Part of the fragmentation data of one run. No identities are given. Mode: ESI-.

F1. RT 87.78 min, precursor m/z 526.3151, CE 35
ions = {466.430: 1000}

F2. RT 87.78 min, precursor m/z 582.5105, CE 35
ions = {536.625: 1000}

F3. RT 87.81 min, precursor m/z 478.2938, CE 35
ions = {281.295: 1000, 282.313: 564}

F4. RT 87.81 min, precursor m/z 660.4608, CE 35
ions = {199.231: 232, 227.215: 46, 253.251: 136, 281.275: 1000, 396.284: 50, 478.409: 130}

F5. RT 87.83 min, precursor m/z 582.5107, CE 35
ions = {536.640: 1000}

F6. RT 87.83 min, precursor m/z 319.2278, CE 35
ions = {114.989: 261, 175.218: 41, 203.130: 81, 219.202: 32, 231.242: 33, 245.173: 172, 257.268: 610, 273.312: 161, 301.320: 1000}

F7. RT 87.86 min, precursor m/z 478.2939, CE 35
ions = {281.280: 1000, 282.294: 236}

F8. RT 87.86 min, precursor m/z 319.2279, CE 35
ions = {114.881: 287, 203.181: 101, 231.089: 51, 245.246: 119, 257.261: 612, 273.240: 149, 275.238: 42, 299.120: 33, 301.271: 1000}

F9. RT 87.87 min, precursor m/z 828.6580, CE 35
ions = {249.106: 40, 540.637: 43, 741.385: 98, 754.415: 39, 768.101: 55, 782.573: 1000, 791.658: 75, 810.729: 41}

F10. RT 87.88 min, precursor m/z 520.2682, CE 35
ions = {153.051: 39, 433.268: 1000, 482.312: 50, 484.151: 118, 501.360: 51, 502.525: 32}

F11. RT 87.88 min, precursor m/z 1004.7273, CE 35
ions = {539.490: 895, 732.260: 590, 906.132: 665, 936.304: 1000, 943.948: 741, 958.055: 741}

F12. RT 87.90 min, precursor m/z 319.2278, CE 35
ions = {115.008: 201, 231.250: 36, 245.309: 161, 257.259: 525, 273.336: 234, 301.202: 1000}

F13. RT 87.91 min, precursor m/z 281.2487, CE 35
ions = {95.033: 89, 141.108: 48, 151.182: 55, 237.236: 800, 238.099: 171, 239.264: 491, 240.189: 71, 243.881: 237, 244.985: 350, 245.825: 670, 263.263: 1000, 264.312: 158, 265.188: 612, 266.007: 96}

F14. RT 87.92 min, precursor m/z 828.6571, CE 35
ions = {456.246: 62, 464.408: 42, 470.561: 33, 703.475: 37, 742.438: 37, 782.578: 1000, 784.825: 37, 800.402: 32}

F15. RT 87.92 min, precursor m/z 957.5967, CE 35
ions = {478.463: 1000, 572.551: 186, 621.367: 192, 626.750: 183, 668.794: 292, 681.024: 267, 731.056: 234, 749.797: 312, 786.233: 202, 863.760: 252, 887.255: 463, 892.798: 275, 911.522: 268, 921.554: 860}

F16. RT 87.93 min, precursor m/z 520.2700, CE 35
ions = {152.964: 31, 433.362: 1000, 482.238: 32, 484.138: 67, 501.409: 78, 502.427: 34}

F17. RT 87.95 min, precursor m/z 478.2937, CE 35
ions = {281.278: 1000}

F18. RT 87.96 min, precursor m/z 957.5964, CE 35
ions = {335.344: 55, 398.291: 59, 478.564: 1000, 507.355: 72, 634.491: 120, 677.167: 413, 842.557: 265, 850.253: 76, 889.356: 164, 893.271: 137, 910.622: 50, 918.383: 278, 921.266: 211, 939.105: 341}

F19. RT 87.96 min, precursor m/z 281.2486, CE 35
ions = {183.160: 72, 195.209: 69, 209.082: 82, 223.239: 89, 237.074: 979, 238.116: 135, 244.057: 122, 245.123: 60, 246.015: 496, 252.958: 91, 263.147: 1000, 264.190: 120, 265.099: 344, 265.844: 71}

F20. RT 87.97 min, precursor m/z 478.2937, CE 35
ions = {281.290: 435, 282.298: 1000, 283.311: 282}

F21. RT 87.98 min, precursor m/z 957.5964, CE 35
ions = {281.109: 94, 432.263: 161, 478.424: 384, 479.436: 44, 626.774: 94, 634.712: 565, 656.325: 45, 676.668: 99, 704.068: 98, 778.337: 266, 796.606: 1000, 858.557: 254, 885.312: 48}

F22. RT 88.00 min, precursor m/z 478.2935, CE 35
ions = {281.293: 1000}

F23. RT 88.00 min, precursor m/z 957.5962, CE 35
ions = {476.290: 96, 478.525: 1000, 522.559: 180, 601.972: 97, 683.142: 128, 692.313: 64, 732.515: 83, 767.646: 56, 819.211: 76, 911.721: 70, 919.179: 118, 919.841: 98, 939.227: 123, 939.937: 80}

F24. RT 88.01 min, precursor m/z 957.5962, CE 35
ions = {281.238: 218, 322.700: 184, 634.628: 1000, 712.789: 139, 778.666: 497, 782.300: 313, 803.625: 155, 805.848: 173, 806.497: 128, 853.863: 126, 895.550: 107, 900.457: 166, 912.579: 275, 940.737: 185}

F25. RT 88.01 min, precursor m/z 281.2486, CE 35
ions = {139.082: 46, 197.169: 47, 213.065: 54, 219.114: 53, 223.050: 46, 237.233: 297, 239.216: 224, 243.848: 156, 245.253: 160, 246.013: 191, 253.227: 51, 263.164: 1000, 263.788: 182, 265.152: 417}

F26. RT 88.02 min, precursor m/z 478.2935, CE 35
ions = {281.340: 373, 282.309: 1000, 283.313: 165}

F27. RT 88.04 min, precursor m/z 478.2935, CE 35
ions = {281.291: 1000}

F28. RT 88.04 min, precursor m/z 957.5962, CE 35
ions = {431.037: 133, 438.082: 102, 478.517: 1000, 479.424: 137, 602.309: 93, 626.067: 191, 634.806: 57, 647.216: 63, 674.413: 77, 796.539: 442, 865.437: 159, 870.679: 69, 900.228: 170, 940.945: 95}

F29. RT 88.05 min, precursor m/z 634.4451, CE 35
ions = {199.206: 959, 227.171: 212, 255.306: 1000, 378.259: 56, 434.208: 67, 452.337: 388}

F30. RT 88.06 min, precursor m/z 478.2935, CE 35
ions = {281.314: 393, 282.330: 1000, 283.311: 237}

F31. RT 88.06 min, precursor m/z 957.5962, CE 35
ions = {281.228: 325, 353.355: 34, 445.763: 42, 478.370: 1000, 479.442: 63, 480.429: 53, 634.502: 117, 635.664: 173, 778.603: 73, 899.961: 46}

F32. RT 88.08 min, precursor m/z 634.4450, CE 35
ions = {199.195: 1000, 255.241: 913, 378.226: 49, 396.374: 62, 424.442: 35, 434.343: 43, 452.381: 346}

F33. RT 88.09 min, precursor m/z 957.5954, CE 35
ions = {281.252: 140, 354.208: 33, 462.794: 36, 478.446: 1000, 479.197: 37, 635.015: 70, 779.553: 98, 796.395: 32, 797.211: 54}

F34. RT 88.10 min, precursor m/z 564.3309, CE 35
ions = {504.425: 1000}

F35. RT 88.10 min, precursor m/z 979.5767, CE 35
ions = {281.291: 231, 478.337: 1000, 918.585: 43, 942.675: 108, 943.623: 71}

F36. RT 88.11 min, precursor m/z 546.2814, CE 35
ions = {478.364: 1000}

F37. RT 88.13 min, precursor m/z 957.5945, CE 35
ions = {281.188: 187, 353.392: 185, 478.325: 1000, 478.968: 47, 631.323: 40, 634.512: 79, 778.430: 77, 784.319: 38, 796.654: 157, 797.872: 163, 941.100: 41}

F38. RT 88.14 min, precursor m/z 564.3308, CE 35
ions = {504.317: 1000}

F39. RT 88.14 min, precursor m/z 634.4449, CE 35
ions = {199.111: 974, 227.187: 261, 255.301: 1000, 378.456: 31, 396.264: 37, 452.425: 328}

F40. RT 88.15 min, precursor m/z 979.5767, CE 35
ions = {478.401: 1000, 942.587: 126}

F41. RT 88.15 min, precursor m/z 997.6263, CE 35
ions = {281.299: 96, 478.451: 1000, 479.379: 46, 583.363: 43, 729.784: 31, 958.233: 71, 959.042: 129, 960.760: 71}

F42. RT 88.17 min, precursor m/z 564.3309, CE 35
ions = {504.382: 1000}

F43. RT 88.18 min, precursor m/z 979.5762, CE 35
ions = {281.292: 164, 478.397: 1000, 942.525: 129, 943.639: 81}

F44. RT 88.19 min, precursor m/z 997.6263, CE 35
ions = {281.223: 120, 478.289: 1000, 479.488: 35, 958.691: 113, 959.683: 57, 960.886: 39}

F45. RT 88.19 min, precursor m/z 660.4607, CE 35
ions = {199.248: 376, 227.214: 82, 253.279: 160, 281.307: 1000, 396.369: 41, 478.327: 141}

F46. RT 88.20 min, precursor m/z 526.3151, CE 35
ions = {466.432: 1000}

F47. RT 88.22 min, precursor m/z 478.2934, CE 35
ions = {281.288: 1000, 282.364: 240}

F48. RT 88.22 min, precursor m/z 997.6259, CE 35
ions = {281.337: 36, 478.327: 1000, 958.653: 52}

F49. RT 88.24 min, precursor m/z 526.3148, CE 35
ions = {466.411: 1000}

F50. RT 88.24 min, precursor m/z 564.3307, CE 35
ions = {504.345: 1000, 505.367: 379}

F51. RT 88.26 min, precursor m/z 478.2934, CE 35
ions = {281.305: 1000, 282.284: 262}

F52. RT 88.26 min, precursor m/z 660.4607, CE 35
ions = {199.188: 401, 227.230: 59, 253.259: 145, 281.346: 1000, 396.196: 49, 478.404: 179}

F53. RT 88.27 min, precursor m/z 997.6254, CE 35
ions = {281.227: 98, 282.261: 61, 478.336: 1000, 479.410: 456, 959.626: 32, 961.072: 44}

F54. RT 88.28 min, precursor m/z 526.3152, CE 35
ions = {466.406: 1000}

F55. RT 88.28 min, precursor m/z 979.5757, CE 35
ions = {281.353: 144, 478.302: 1000, 479.445: 352, 918.433: 34, 943.693: 43}

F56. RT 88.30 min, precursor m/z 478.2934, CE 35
ions = {281.299: 1000, 282.324: 259}

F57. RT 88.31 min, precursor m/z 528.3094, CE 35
ions = {331.296: 1000, 466.924: 34, 467.527: 40, 468.378: 34}

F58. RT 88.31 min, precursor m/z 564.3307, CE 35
ions = {504.368: 1000, 505.321: 357}

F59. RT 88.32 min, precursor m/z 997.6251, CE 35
ions = {281.331: 150, 478.346: 1000, 479.303: 159, 959.963: 71}

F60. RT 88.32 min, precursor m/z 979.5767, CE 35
ions = {281.320: 216, 282.279: 56, 478.361: 1000, 479.356: 351, 721.005: 32, 942.152: 40, 943.281: 83}

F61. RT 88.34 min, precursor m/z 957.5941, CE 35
ions = {281.155: 40, 325.116: 32, 391.273: 35, 478.379: 1000, 730.556: 40, 861.264: 45, 882.923: 58, 899.144: 55, 918.854: 81, 919.637: 63, 939.111: 115}

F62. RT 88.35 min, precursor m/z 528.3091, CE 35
ions = {331.329: 1000, 467.459: 70}

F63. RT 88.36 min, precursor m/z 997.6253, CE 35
ions = {281.331: 67, 478.379: 1000, 479.426: 150}

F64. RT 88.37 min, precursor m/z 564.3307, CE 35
ions = {504.391: 1000, 505.421: 334}

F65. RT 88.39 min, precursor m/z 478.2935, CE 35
ions = {281.286: 1000}

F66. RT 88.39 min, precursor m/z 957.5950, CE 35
ions = {281.306: 183, 405.458: 35, 478.321: 1000, 563.261: 31, 833.553: 63, 904.560: 61, 910.625: 96}

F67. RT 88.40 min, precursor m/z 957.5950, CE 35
ions = {327.121: 168, 353.305: 234, 457.341: 197, 478.287: 822, 479.262: 1000, 586.709: 148, 598.719: 234, 616.766: 251, 628.355: 158, 634.827: 749, 778.275: 179, 796.536: 971, 862.890: 201, 927.970: 299}

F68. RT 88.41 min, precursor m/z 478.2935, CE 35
ions = {281.343: 418, 282.294: 1000, 283.295: 266}

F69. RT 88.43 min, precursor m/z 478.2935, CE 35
ions = {281.283: 1000}

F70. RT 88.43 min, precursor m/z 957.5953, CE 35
ions = {281.299: 147, 478.425: 1000, 715.422: 50, 800.441: 160, 811.134: 39, 861.658: 134, 911.493: 69, 918.894: 43}

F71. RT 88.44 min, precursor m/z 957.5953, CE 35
ions = {403.103: 170, 434.165: 61, 438.182: 91, 478.449: 975, 552.880: 53, 634.728: 1000, 697.851: 328, 700.370: 223, 758.050: 95, 778.695: 110, 796.556: 726, 838.897: 125, 939.599: 83, 940.474: 215}

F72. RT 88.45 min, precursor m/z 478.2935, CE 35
ions = {282.316: 1000}

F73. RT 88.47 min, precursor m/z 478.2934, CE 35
ions = {281.286: 1000}

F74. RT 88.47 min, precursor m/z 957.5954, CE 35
ions = {282.340: 584, 369.160: 694, 393.139: 470, 478.152: 563, 666.578: 293, 678.692: 399, 689.486: 594, 807.366: 666, 810.764: 1000, 896.115: 304, 898.711: 252, 899.580: 413, 919.585: 354, 940.526: 807}

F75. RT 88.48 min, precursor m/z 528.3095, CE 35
ions = {287.334: 62, 331.302: 1000, 467.415: 53}

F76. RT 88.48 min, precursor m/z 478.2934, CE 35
ions = {282.353: 1000, 283.317: 141}

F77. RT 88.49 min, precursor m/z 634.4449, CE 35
ions = {199.131: 1000, 227.193: 159, 255.242: 773, 396.276: 49, 434.368: 63, 452.355: 350, 616.124: 64}

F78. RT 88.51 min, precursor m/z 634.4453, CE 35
ions = {199.197: 851, 227.286: 187, 255.209: 1000, 378.220: 34, 396.364: 42, 434.359: 52, 452.386: 346}

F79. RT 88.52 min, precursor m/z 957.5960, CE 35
ions = {283.007: 40, 476.043: 32, 478.349: 1000, 555.336: 40, 573.076: 46, 634.695: 209, 635.643: 195, 755.360: 32, 778.653: 171, 808.256: 31, 899.818: 37, 921.263: 63, 941.786: 64}

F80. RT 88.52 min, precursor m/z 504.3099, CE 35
ions = {279.273: 1000, 468.214: 56}

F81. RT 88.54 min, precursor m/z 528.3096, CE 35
ions = {287.333: 41, 331.308: 1000, 332.314: 348}

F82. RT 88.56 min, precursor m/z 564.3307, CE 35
ions = {504.386: 1000}

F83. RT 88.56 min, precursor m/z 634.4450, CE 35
ions = {199.211: 972, 227.276: 108, 255.240: 1000, 378.250: 35, 452.320: 341}

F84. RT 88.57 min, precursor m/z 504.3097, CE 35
ions = {224.003: 31, 279.259: 1000, 468.270: 59}

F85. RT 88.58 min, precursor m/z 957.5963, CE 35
ions = {439.713: 48, 478.448: 1000, 633.737: 75, 634.677: 232, 635.829: 116, 778.477: 38, 796.425: 188, 797.305: 135, 797.906: 221, 837.617: 57, 849.067: 85, 884.170: 44, 900.669: 38, 923.193: 40}

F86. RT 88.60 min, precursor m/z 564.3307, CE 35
ions = {504.370: 1000}

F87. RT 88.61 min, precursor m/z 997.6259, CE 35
ions = {478.413: 1000, 958.864: 82, 959.690: 83, 960.645: 49}

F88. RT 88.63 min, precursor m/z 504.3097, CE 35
ions = {279.254: 1000, 468.213: 35}

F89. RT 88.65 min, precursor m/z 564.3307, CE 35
ions = {504.377: 1000}

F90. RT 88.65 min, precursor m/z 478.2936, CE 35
ions = {281.284: 1000, 282.263: 245}

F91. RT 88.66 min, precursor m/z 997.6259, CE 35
ions = {281.319: 42, 478.283: 1000, 958.767: 81, 959.667: 100, 960.721: 60, 979.765: 31}

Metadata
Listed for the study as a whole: food metagenome, blank sample
Mass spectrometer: LTQ-FT (Thermo Fisher Scientific)
Sample: organism: food metagenome; food: Cheese (Parmesan)
Study: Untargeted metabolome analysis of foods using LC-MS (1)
